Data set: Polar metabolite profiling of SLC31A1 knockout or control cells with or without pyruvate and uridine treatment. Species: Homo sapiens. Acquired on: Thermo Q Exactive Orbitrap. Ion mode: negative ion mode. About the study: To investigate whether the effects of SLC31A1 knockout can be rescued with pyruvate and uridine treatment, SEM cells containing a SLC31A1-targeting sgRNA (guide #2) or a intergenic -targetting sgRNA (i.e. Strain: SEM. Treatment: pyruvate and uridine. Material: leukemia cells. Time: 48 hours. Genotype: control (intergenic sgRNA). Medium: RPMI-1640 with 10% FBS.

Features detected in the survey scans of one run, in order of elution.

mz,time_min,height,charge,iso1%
365.037,13.07,1.7e5,-,-
659.093,13.07,1.5e5,1,23
292.978,13.07,1.3e5,-,-
493.063,13.07,1.0e5,-,-
370.956,13.09,1.1e5,1,20
140.983,13.12,1.6e5,-,-
148.986,13.12,7.3e4,-,-
129.019,13.14,1.2e6,-,-
367.052,13.14,2.4e5,1,14
72.993,13.14,1.0e5,-,-
343.031,13.17,1.1e5,-,-
467.069,13.22,9.2e4,-,-
185.112,13.22,8.2e4,-,-
319.031,13.25,5.0e5,-,-
265.020,13.25,9.3e4,-,-
257.030,13.27,2.1e5,1,10
112.988,13.27,1.9e5,-,-
419.047,13.29,4.4e5,1,19
373.042,13.30,2.4e5,-,-
487.073,13.32,8.8e4,-,-
424.036,13.32,7.9e4,-,-
110.025,13.32,3.5e5,-,-
345.059,13.32,1.3e5,-,-
172.062,13.32,9.1e4,-,-
343.049,13.32,7.8e4,-,-
364.992,13.34,3.3e5,-,-
257.982,13.34,9.0e4,-,-
240.052,13.35,6.0e5,1,9
216.052,13.35,2.4e5,-,-
364.027,13.35,9.7e4,-,-
663.116,13.35,8.9e4,1,45
284.041,13.35,7.7e4,-,-
342.045,13.37,4.4e5,-,-
437.058,13.37,1.7e5,-,-
289.020,13.38,3.5e5,1,11
433.063,13.38,1.8e5,-,-
159.528,13.38,1.8e5,-,-
533.078,13.38,1.1e5,1,30
355.052,13.38,1.0e5,-,-
146.046,13.38,8.9e4,-,-
